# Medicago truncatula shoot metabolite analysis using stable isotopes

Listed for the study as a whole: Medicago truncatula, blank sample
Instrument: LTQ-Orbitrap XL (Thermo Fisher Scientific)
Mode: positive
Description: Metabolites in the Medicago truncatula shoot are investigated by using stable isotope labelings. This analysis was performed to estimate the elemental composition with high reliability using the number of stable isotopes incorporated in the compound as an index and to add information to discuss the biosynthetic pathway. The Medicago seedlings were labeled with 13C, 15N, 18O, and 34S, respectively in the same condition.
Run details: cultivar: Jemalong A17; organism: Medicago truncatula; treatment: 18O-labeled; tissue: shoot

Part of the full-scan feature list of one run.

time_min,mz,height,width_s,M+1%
26.16,1055.464,1.1e5,12,57
26.16,981.468,1.1e5,12,59
26.16,659.405,1.1e5,9,-
26.16,835.461,1.0e5,9,44
26.16,499.220,9.8e4,12,62
26.16,629.406,9.7e4,9,-
26.16,691.407,9.6e4,12,-
26.16,108.057,9.3e4,9,-
26.20,547.262,2.4e5,12,41
26.20,992.416,2.3e5,12,54
26.20,976.508,2.2e5,12,59
26.24,1001.460,1.2e5,7,-
26.28,803.181,5.2e5,12,38
26.28,617.366,2.0e5,32,31
26.28,615.361,1.5e5,32,26
26.31,532.232,3.4e5,9,26
26.31,530.228,2.6e5,12,31
26.31,655.300,2.3e5,14,41
26.31,653.296,2.0e5,12,33
26.31,569.153,1.5e5,9,-
26.31,801.177,1.3e5,12,39
26.31,610.358,1.3e5,9,-
26.31,528.223,9.4e4,9,28
26.39,997.502,6.2e5,10,51
26.39,520.232,4.8e5,10,49
26.39,1016.533,4.6e5,10,55
26.39,839.457,4.4e5,10,41
26.39,519.230,3.2e5,10,47
26.39,1023.492,2.9e5,10,47
26.39,837.453,2.4e5,10,48
26.39,987.480,2.3e5,10,51
26.39,1014.528,2.2e5,10,52
26.39,1021.488,1.9e5,7,52
26.39,524.296,1.6e5,10,-
26.39,518.228,1.5e5,10,-
26.39,781.415,1.3e5,12,40
26.39,1012.524,1.1e5,10,-
26.39,1019.484,1.0e5,10,-
26.39,529.251,9.7e4,12,-
26.43,711.281,2.7e5,12,76
26.43,1251.565,1.7e5,12,57
26.43,491.199,1.7e5,9,-
26.43,486.243,1.6e5,9,-
26.43,1400.634,1.2e5,7,-
26.43,1119.522,9.5e4,12,-
26.48,671.284,2.0e5,9,37
26.48,302.160,1.9e5,9,-
26.48,669.280,9.5e4,12,44
26.51,637.289,4.0e5,9,34
26.51,483.148,3.5e5,9,-
26.51,635.285,3.0e5,9,33
26.51,250.060,1.6e5,12,-
26.51,485.152,1.5e5,9,-
26.51,443.155,1.1e5,9,-
26.51,633.281,1.0e5,9,-
26.55,668.384,2.7e5,11,29
26.55,673.339,2.3e5,11,-
26.55,709.187,1.7e5,9,-
26.55,1249.612,1.4e5,9,56
26.55,1247.608,1.2e5,9,48
26.55,651.358,1.1e5,9,-
26.59,102.034,4.1e5,146,-
26.59,385.232,1.9e5,11,-
26.63,653.285,5.1e5,9,38
26.63,651.280,2.7e5,9,39
26.66,530.216,3.1e5,11,33
26.66,528.212,1.7e5,11,50
26.70,231.050,5.1e5,10,10
26.70,986.516,5.0e5,8,-
26.70,483.244,3.9e5,10,21
26.70,523.196,3.9e5,10,22
26.70,530.306,3.8e5,8,22
26.70,969.490,3.1e5,8,44
26.70,127.039,2.6e5,10,-
26.70,504.222,2.5e5,8,56
26.70,991.472,2.3e5,8,-
26.70,105.018,1.9e5,8,-
26.70,233.080,1.8e5,8,-
26.70,129.127,1.8e5,8,-
26.70,111.117,1.7e5,10,-
26.70,210.047,1.5e5,8,-
26.70,261.099,1.4e5,8,-
26.70,503.220,1.2e5,8,-
26.70,204.059,1.0e5,8,-
26.70,323.122,1.0e5,8,-
26.70,483.233,9.3e4,10,-
26.73,620.255,1.0e5,8,30
26.73,683.401,9.4e4,8,-
26.77,361.183,2.3e5,9,-
26.77,356.228,1.7e5,9,-
26.77,781.415,1.2e5,8,-
26.80,572.249,1.9e5,8,72
26.80,1127.525,1.1e5,8,-
26.84,983.534,5.8e5,10,50
26.84,115.050,2.8e5,2223,-
26.84,977.522,2.7e5,10,48
26.87,571.260,4.9e5,8,26
26.87,461.200,4.5e5,10,-
26.87,351.129,4.1e5,10,13
26.87,305.107,3.9e5,8,28
26.87,369.140,3.0e5,10,12
26.87,1158.540,2.7e5,8,55
26.87,609.207,2.6e5,10,-
26.87,395.119,2.3e5,10,-
26.87,177.149,2.1e5,14,7
26.87,425.202,1.9e5,8,18
26.87,590.234,1.8e5,8,45
26.87,247.045,1.6e5,10,-
26.87,325.263,1.5e5,10,20
26.87,1251.566,1.5e5,10,62
26.87,529.313,1.4e5,10,-
26.87,201.040,1.4e5,8,-
26.87,317.123,1.4e5,10,-
26.87,276.086,1.3e5,8,-
26.87,456.245,1.2e5,10,-
26.87,333.118,1.2e5,8,-
26.87,485.312,1.2e5,10,-
26.87,268.574,1.1e5,8,-
26.87,1141.514,1.1e5,5,62
26.87,377.108,9.8e4,8,-
26.90,487.316,6.4e5,10,25
26.90,588.195,5.0e5,10,23
26.90,549.150,3.3e5,10,30
26.90,593.151,2.8e5,10,28
26.90,586.191,2.5e5,10,30
26.90,728.291,1.4e5,7,34
26.90,591.146,1.2e5,10,-
26.90,305.061,1.0e5,7,-
26.90,307.252,9.8e4,20,23
26.93,773.171,1.9e5,12,40
26.96,207.159,5.9e5,13,11
26.96,516.302,4.1e5,8,25
26.96,252.217,3.4e5,13,13
26.96,224.186,3.0e5,13,11
26.96,229.141,2.4e5,13,-
26.96,501.322,2.0e5,8,-
26.96,663.375,1.7e5,8,-
26.96,511.343,1.5e5,8,-
26.96,673.396,1.2e5,8,-
26.96,680.401,1.1e5,8,-
26.96,593.331,9.8e4,13,-
27.00,579.227,3.6e5,9,22
27.00,298.099,9.4e4,9,-
27.04,1119.523,5.1e5,9,56
27.04,483.244,3.1e5,12,22
27.04,1237.586,2.8e5,9,-
27.04,1136.550,2.4e5,12,66
27.04,579.238,1.9e5,10,70
27.04,505.226,1.6e5,14,-
27.04,987.481,1.0e5,12,-
27.04,638.270,9.9e4,9,78
27.08,503.337,6.4e5,10,31
27.08,679.369,5.7e5,10,36
27.08,1243.536,5.1e5,10,59
27.08,457.332,5.0e5,10,30
27.08,825.427,4.9e5,10,55
27.08,1101.538,3.2e5,12,53
27.08,1233.581,3.1e5,12,55
27.08,1250.607,2.8e5,12,55
27.08,636.267,2.8e5,12,64
27.08,1099.534,2.6e5,10,53
27.08,635.265,2.3e5,12,64
27.08,1231.576,2.3e5,12,52
27.08,650.768,2.0e5,10,82
27.08,1248.603,2.0e5,12,63
27.08,969.495,1.8e5,10,48
27.08,811.412,1.5e5,10,-
27.08,661.359,1.4e5,10,-
27.08,967.491,1.3e5,10,-
27.08,1229.572,1.3e5,12,72
27.08,515.363,1.3e5,14,31
27.08,1097.530,1.2e5,10,65
27.08,1246.599,1.1e5,12,78
27.08,634.263,1.1e5,12,57
27.08,1255.562,1.1e5,12,56
27.08,513.359,1.1e5,14,26
27.08,649.395,1.1e5,10,-
27.08,465.349,1.1e5,12,-
27.08,837.453,1.0e5,10,42
27.12,500.259,2.9e5,12,24
27.12,573.316,2.3e5,12,38
27.12,465.222,2.3e5,10,26
27.12,483.233,2.1e5,15,25
27.12,505.215,1.9e5,12,21
27.12,438.222,1.8e5,10,-
27.12,443.178,1.1e5,10,-
27.16,567.137,2.5e5,12,32
27.16,805.185,2.3e5,12,47
27.16,1085.555,1.9e5,12,57
27.16,565.133,1.5e5,7,-
27.16,803.181,1.3e5,12,34
27.16,433.168,1.2e5,7,-
27.16,1083.550,1.2e5,17,44
27.21,1087.559,2.5e5,10,57
27.21,629.278,2.4e5,10,63
27.21,428.213,1.8e5,12,-
27.21,1236.628,1.7e5,10,68
27.21,1219.601,1.7e5,12,62
27.21,628.276,1.7e5,10,55
27.21,685.311,1.6e5,10,34
